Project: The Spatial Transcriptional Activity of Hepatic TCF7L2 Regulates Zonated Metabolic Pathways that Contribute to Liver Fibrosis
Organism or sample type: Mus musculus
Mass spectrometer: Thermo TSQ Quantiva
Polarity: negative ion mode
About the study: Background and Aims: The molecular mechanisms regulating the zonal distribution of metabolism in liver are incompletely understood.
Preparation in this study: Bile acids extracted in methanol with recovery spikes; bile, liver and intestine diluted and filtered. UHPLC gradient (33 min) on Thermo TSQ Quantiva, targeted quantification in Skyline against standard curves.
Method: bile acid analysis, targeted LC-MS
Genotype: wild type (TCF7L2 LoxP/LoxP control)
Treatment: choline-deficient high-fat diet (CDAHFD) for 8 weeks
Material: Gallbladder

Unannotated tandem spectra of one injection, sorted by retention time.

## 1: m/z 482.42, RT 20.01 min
|| Product m/z || I(rel) ||
|| 482.4200 || 999 ||

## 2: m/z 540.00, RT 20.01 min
|| Product m/z || I(rel) ||
|| 540.0000 || 999 ||

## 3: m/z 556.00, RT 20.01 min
|| Product m/z || I(rel) ||
|| 556.0000 || 999 ||

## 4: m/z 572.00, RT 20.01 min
|| Product m/z || I(rel) ||
|| 572.0000 || 999 ||

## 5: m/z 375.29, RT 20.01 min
|| Product m/z || I(rel) ||
|| 375.2900 || 999 ||

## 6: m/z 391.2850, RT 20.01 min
|| Product m/z || I(rel) ||
|| 391.2850 || 999 ||

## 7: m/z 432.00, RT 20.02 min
|| Product m/z || I(rel) ||
|| 432.0000 || 999 ||

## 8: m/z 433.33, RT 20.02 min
|| Product m/z || I(rel) ||
|| 433.3300 || 999 ||

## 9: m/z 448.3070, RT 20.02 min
|| Product m/z || I(rel) ||
|| 448.3070 || 999 ||

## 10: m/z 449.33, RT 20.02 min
|| Product m/z || I(rel) ||
|| 449.3300 || 999 ||

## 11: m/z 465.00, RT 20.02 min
|| Product m/z || I(rel) ||
|| 465.0000 || 999 ||

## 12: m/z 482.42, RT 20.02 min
|| Product m/z || I(rel) ||
|| 482.4200 || 999 ||
